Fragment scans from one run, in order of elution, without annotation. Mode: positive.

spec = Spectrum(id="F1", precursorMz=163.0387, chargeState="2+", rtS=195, ms2=[(54.0342,0.43),(55.0544,0.04),(57.0701,0.09),(68.9971,0.01),(81.0447,0.34),(82.0525,0.01),(89.0596,0.06),(91.0541,0.03),(107.0702,0.02),(121.0284,0.10),(122.0473,0.01),(122.0712,0.23),(136.0868,0.01),(140.0819,0.01),(163.0389,1.00)])

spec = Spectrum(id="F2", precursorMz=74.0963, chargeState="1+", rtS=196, ms2=[(74.0964,1.00)])

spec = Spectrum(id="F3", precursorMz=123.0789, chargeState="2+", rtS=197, ms2=[(82.0525,1.00),(123.0790,0.05)])

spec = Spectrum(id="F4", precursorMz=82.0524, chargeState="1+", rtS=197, ms2=[(54.0341,0.19),(55.0375,0.70),(57.9617,0.08),(82.0525,1.00)])

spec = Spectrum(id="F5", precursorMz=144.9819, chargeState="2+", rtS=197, ms2=[(58.0654,0.06),(62.9292,0.14),(100.1120,0.12),(103.9554,0.04),(121.9661,1.00),(144.9821,0.02)])

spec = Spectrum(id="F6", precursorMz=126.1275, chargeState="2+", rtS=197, ms2=[(55.0545,0.02),(56.0498,0.06),(58.0654,0.01),(59.0606,0.03),(67.0543,0.01),(68.0496,0.01),(70.0652,0.03),(71.0856,0.01),(72.0808,0.03),(79.0541,0.01),(81.0447,0.02),(81.0698,0.02),(82.0651,0.03),(84.0682,0.01),(84.0807,0.06),(85.0396,0.04),(85.0760,0.02),(96.0807,0.04),(97.0886,0.05),(98.0964,0.04),(109.0760,0.07),(126.1277,1.00)])

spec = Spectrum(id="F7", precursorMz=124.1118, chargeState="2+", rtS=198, ms2=[(68.0496,0.05),(81.0699,0.23),(82.0525,0.17),(83.0240,0.07),(83.0558,0.20),(83.0603,0.50),(94.0651,0.06),(124.1121,1.00)])

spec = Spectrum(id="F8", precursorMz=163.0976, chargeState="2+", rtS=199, ms2=[(54.0342,1.00),(55.0546,0.10),(57.0702,0.21),(81.0447,0.61),(89.0597,0.17),(101.0960,0.06),(107.0704,0.02),(121.0283,0.09),(122.0713,0.48),(136.0869,0.03),(140.0818,0.02),(163.0978,0.24)])

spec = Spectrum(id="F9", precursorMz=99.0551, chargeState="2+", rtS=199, ms2=[(54.0341,0.02),(55.0376,0.03),(56.0498,0.08),(57.0450,0.26),(58.0290,0.32),(58.0528,0.02),(58.0654,0.01),(59.0607,0.01),(70.0651,0.04),(71.0604,0.14),(71.0685,0.09),(71.5321,0.01),(72.0444,0.23),(79.0543,0.01),(79.5087,0.01),(80.7226,0.01),(81.0699,0.05),(82.0480,0.14),(82.0652,0.04),(82.0731,0.02),(83.8062,0.01),(99.0553,1.00)])

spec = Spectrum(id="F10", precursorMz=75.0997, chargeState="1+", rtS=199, ms2=[(58.0290,0.01),(75.0998,1.00)])

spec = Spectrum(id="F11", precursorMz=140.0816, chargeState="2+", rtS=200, ms2=[(57.0450,0.08),(58.0290,1.00),(70.0652,0.02),(72.0808,0.02),(81.0209,0.06),(96.0808,0.02),(97.0759,0.02),(98.0712,0.48),(98.0964,0.03),(99.0552,0.42),(99.0997,0.03),(112.0950,0.03),(122.0713,0.25),(122.0964,0.02),(140.0818,0.39)])

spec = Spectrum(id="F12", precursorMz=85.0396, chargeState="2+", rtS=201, ms2=[(85.0396,1.00),(85.0760,0.03)])

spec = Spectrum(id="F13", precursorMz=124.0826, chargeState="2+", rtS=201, ms2=[(81.0698,0.13),(82.0526,0.36),(83.0240,0.27),(83.0560,0.43),(83.0603,1.00)])

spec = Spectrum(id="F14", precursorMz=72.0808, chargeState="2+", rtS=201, ms2=[(55.0420,0.02),(72.0808,1.00)])

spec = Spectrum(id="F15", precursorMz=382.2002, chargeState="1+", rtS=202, ms2=[(74.0964,1.00)])

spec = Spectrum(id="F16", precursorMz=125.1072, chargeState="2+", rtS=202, ms2=[(55.0545,0.01),(56.0497,0.01),(70.0652,0.02),(79.0541,0.01),(81.0699,0.01),(82.0651,0.02),(82.0733,0.01),(83.0603,0.03),(84.0638,0.02),(84.0807,0.16),(96.0806,0.01),(97.0760,0.04),(97.0840,0.01),(108.0807,0.02),(110.0839,0.02),(125.1073,1.00)])

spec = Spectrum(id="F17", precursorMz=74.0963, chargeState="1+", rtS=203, ms2=[(74.0964,1.00)])

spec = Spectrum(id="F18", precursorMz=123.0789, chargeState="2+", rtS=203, ms2=[(82.0525,1.00),(123.0792,0.05)])

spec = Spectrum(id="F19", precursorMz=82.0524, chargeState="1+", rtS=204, ms2=[(54.0341,0.53),(66.8348,0.52),(70.3300,0.56),(80.2960,0.62),(82.0526,1.00)])

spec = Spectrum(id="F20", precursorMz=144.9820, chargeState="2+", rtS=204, ms2=[(58.0654,0.07),(62.9292,0.14),(100.1120,0.13),(103.9555,0.05),(121.9661,1.00),(144.9821,0.02)])

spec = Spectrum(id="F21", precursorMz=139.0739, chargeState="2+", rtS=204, ms2=[(57.0212,0.08),(68.9972,0.07),(70.0651,0.28),(81.0698,0.12),(84.0807,0.14),(94.0651,0.13),(96.0807,0.50),(97.0760,0.96),(98.0474,0.30),(98.0964,0.98),(110.0838,0.13),(111.0916,1.00),(122.0964,0.39),(124.0993,0.12),(139.0748,0.08)])

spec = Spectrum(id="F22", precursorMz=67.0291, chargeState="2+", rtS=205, ms2=[(67.0292,1.00),(67.0543,0.01)])

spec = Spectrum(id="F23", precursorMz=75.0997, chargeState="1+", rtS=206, ms2=[(58.0290,0.01),(75.0998,1.00)])

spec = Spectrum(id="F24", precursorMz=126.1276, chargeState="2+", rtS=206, ms2=[(55.0546,0.03),(56.0498,0.05),(58.0654,0.01),(59.0606,0.01),(67.0543,0.01),(68.0495,0.01),(70.0652,0.02),(71.0856,0.01),(72.0808,0.03),(81.0448,0.01),(81.0699,0.03),(82.0651,0.03),(83.0855,0.01),(84.0808,0.05),(85.0396,0.01),(85.0760,0.01),(85.0841,0.01),(96.0807,0.02),(97.0886,0.04),(98.0964,0.04),(109.0761,0.02),(126.1277,1.00)])

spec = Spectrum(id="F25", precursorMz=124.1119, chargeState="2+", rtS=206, ms2=[(79.0543,0.11),(81.0699,0.28),(82.0526,0.23),(83.0239,0.19),(83.0560,0.23),(83.0603,0.85),(96.0807,0.15),(124.1121,1.00)])

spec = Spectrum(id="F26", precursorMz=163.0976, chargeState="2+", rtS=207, ms2=[(54.0342,1.00),(55.0545,0.16),(57.0702,0.51),(61.0875,0.03),(73.4273,0.03),(81.0447,0.56),(82.0526,0.04),(83.0855,0.06),(89.0597,0.44),(91.0543,0.03),(91.6217,0.03),(101.0961,0.05),(107.0704,0.06),(110.9145,0.03),(121.0285,0.13),(122.0713,0.55),(132.4145,0.03),(136.0872,0.04),(142.1528,0.03),(153.6499,0.03),(163.0979,0.30),(177.3193,0.03)])

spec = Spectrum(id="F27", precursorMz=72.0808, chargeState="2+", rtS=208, ms2=[(55.0420,0.02),(55.0545,0.01),(72.0808,1.00)])

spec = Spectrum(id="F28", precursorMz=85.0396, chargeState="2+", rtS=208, ms2=[(85.0396,1.00),(85.0760,0.02)])

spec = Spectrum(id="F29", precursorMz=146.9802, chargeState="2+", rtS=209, ms2=[(64.9274,0.15),(105.9536,0.04),(123.9643,1.00),(146.9803,0.02)])

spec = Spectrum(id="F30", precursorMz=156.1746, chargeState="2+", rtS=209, ms2=[(55.0546,0.01),(58.0654,0.08),(69.0699,0.03),(70.0651,0.01),(72.0808,0.01),(73.0841,0.01),(96.0807,0.01),(98.0473,0.01),(114.0661,0.01),(114.0914,0.01),(139.0739,0.01),(156.1747,1.00)])

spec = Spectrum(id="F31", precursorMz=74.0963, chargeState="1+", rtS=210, ms2=[(74.0964,1.00)])

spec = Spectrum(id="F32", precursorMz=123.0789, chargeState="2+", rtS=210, ms2=[(82.0525,1.00),(123.0790,0.05)])

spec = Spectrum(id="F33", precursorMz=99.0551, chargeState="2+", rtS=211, ms2=[(54.0340,0.02),(55.0375,0.03),(55.0545,0.02),(56.0497,0.11),(57.0450,0.32),(58.0290,0.39),(58.0527,0.04),(58.0653,0.03),(70.0651,0.07),(71.0604,0.23),(71.0686,0.14),(72.0444,0.27),(80.0575,0.02),(81.0447,0.02),(81.0698,0.04),(82.0480,0.17),(82.0650,0.04),(82.0732,0.03),(85.0753,0.02),(99.0552,1.00),(105.8061,0.02),(108.5302,0.02)])

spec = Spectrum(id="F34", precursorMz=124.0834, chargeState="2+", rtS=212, ms2=[(82.0525,0.01),(83.0239,0.01),(83.0560,0.02),(83.0603,0.05),(124.0869,1.00)])

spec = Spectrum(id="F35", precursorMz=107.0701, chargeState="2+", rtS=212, ms2=[(56.0498,0.02),(66.0339,1.00),(79.0542,0.03),(80.0494,0.03),(81.4019,0.02),(89.0596,0.31),(91.0543,0.02)])

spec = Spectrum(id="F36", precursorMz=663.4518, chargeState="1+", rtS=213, ms2=[(57.0701,0.10),(327.0770,0.06),(383.1396,0.27),(439.2024,0.77),(495.2652,1.00),(551.3282,0.07)])

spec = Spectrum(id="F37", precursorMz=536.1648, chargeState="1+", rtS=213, ms2=[(73.0468,0.18),(91.0573,0.26),(149.0448,0.20),(167.0553,0.45),(221.0840,0.02),(223.0634,0.05),(225.0426,0.08),(239.0946,0.10),(281.0502,0.11),(283.0296,0.03),(299.0609,1.00),(326.9643,0.02),(344.9755,0.26),(359.0276,0.10),(415.0357,0.04)])

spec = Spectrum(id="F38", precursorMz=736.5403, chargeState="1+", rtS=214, ms2=[(74.0963,1.00)])

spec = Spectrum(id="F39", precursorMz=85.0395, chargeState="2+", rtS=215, ms2=[(85.0396,1.00),(85.0759,0.01)])

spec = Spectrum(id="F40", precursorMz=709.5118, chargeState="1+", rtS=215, ms2=[(57.0699,0.05),(383.1398,0.05),(384.1431,0.05),(439.2025,0.23),(440.2058,0.32),(495.2653,0.47),(496.2687,1.00),(551.3283,0.08),(552.3317,0.26),(608.3936,0.03)])

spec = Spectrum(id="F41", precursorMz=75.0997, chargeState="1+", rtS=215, ms2=[(58.0290,0.01),(75.0998,1.00)])

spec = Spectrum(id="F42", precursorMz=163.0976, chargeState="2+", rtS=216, ms2=[(54.0342,1.00),(55.0545,0.11),(57.0702,0.32),(81.0447,0.63),(82.0525,0.05),(83.0854,0.03),(89.0597,0.30),(101.0960,0.07),(107.0491,0.02),(107.0703,0.08),(122.0712,0.58),(123.0788,0.02),(136.0870,0.05),(140.0818,0.06),(163.0977,0.25)])

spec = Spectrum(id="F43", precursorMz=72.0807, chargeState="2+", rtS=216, ms2=[(55.0420,0.01),(55.0545,0.01),(72.0808,1.00)])

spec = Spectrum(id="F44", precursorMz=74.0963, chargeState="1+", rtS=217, ms2=[(74.0964,1.00)])

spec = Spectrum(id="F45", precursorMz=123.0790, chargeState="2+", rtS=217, ms2=[(82.0525,1.00),(123.0793,0.05)])

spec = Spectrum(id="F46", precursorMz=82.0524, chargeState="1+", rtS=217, ms2=[(54.0341,0.48),(55.0375,0.92),(72.9337,0.50),(82.0525,1.00)])

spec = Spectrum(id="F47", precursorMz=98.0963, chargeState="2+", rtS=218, ms2=[(53.0389,0.01),(54.0341,0.07),(55.0545,0.02),(56.0372,0.02),(56.0498,0.13),(57.0212,0.02),(57.0450,0.11),(68.0495,0.01),(69.0574,0.03),(70.0652,0.27),(71.0604,0.01),(71.0855,0.01),(79.0542,0.02),(81.0447,0.27),(81.0699,0.06),(98.0964,1.00)])

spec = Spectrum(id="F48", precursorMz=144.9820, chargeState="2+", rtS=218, ms2=[(57.0701,0.03),(58.0654,0.07),(62.9292,0.13),(89.0596,0.03),(100.1120,0.13),(103.9554,0.04),(121.9661,1.00),(144.9822,0.02)])

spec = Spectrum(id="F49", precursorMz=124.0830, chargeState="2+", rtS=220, ms2=[(73.8296,0.01),(79.0542,0.01),(81.0699,0.01),(82.0524,0.01),(83.0238,0.01),(83.0559,0.02),(83.0603,0.05),(96.0808,0.01),(124.0869,1.00)])

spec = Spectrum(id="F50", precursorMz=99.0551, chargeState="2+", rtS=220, ms2=[(54.0341,0.03),(55.0374,0.03),(56.0497,0.08),(57.0450,0.23),(57.0531,0.05),(57.0575,0.05),(58.0290,0.30),(58.0528,0.08),(58.0654,0.04),(70.0652,0.04),(71.0491,0.02),(71.0604,0.15),(71.0685,0.09),(72.0444,0.22),(81.0446,0.03),(81.0698,0.05),(82.0416,0.02),(82.0480,0.14),(82.0651,0.04),(82.0733,0.04),(91.6212,0.03),(99.0552,1.00)])

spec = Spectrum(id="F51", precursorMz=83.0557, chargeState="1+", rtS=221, ms2=[(55.0545,0.38),(56.0134,0.05),(56.0498,1.00)])

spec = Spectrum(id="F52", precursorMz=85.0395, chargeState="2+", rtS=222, ms2=[(85.0396,1.00),(85.0760,0.02)])

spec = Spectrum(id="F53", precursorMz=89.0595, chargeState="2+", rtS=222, ms2=[(51.2153,0.02),(58.0290,0.05),(64.0018,0.02),(65.5117,0.02),(66.1182,0.02),(71.0685,0.09),(72.0444,0.19),(80.0581,0.02),(80.6337,0.02),(86.4752,0.02),(89.0596,1.00),(91.3525,0.02),(91.6234,0.02),(94.3637,0.02),(94.5693,0.02),(108.2449,0.03)])

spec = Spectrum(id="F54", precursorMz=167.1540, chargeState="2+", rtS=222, ms2=[(70.0652,0.03),(72.0808,0.05),(81.0698,0.02),(95.0854,0.01),(96.0807,0.11),(98.0964,0.03),(112.1120,0.02),(122.0964,0.13),(124.1121,0.08),(125.0821,0.36),(125.1073,0.01),(126.1278,0.01),(135.1042,0.02),(139.1231,0.01),(150.1277,0.15),(167.1542,1.00)])

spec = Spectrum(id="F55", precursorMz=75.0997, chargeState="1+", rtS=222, ms2=[(58.0290,0.01),(75.0998,1.00)])

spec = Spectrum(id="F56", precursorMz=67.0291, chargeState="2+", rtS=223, ms2=[(67.0292,1.00),(67.0543,0.01)])

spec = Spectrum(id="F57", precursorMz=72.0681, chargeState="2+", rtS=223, ms2=[(55.0420,1.00),(55.0545,0.70)])

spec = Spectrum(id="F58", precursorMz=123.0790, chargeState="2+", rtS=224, ms2=[(82.0525,1.00),(123.0790,0.06)])

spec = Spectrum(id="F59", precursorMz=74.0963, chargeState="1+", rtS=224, ms2=[(74.0964,1.00)])

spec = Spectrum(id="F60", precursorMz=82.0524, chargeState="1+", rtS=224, ms2=[(55.0374,0.56),(55.0946,0.38),(56.5169,0.36),(60.4402,0.40),(71.7054,0.44),(79.6857,0.48),(80.4876,0.41),(82.0525,1.00)])

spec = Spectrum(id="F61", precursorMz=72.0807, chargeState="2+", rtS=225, ms2=[(54.0341,0.01),(55.0420,0.04),(55.0545,0.01),(72.0808,1.00)])

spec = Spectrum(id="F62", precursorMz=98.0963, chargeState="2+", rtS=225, ms2=[(54.0341,0.10),(55.0545,0.03),(56.0372,0.02),(56.0498,0.13),(57.0212,0.02),(57.0450,0.12),(68.0495,0.01),(69.0573,0.04),(70.0651,0.28),(71.0604,0.01),(71.0855,0.01),(79.0542,0.03),(81.0447,0.35),(81.0698,0.06),(98.0963,1.00)])

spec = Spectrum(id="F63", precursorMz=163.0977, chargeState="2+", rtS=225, ms2=[(54.0341,1.00),(55.0545,0.08),(57.0702,0.23),(81.0447,0.68),(82.0524,0.03),(89.0596,0.20),(101.0962,0.03),(107.0491,0.35),(107.0702,0.03),(122.0712,0.56),(123.0791,0.03),(135.0804,0.18),(136.0869,0.03),(140.0817,0.06),(163.0978,0.30)])

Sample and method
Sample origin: Mus musculus
Instrument: Thermo Exactive Plus Orbitrap
Material: bone marrow-derived macrophages
Genotype: wild type
Method: HILIC, positive mode
Treatment: cystine starvation
Time: 9 h
Run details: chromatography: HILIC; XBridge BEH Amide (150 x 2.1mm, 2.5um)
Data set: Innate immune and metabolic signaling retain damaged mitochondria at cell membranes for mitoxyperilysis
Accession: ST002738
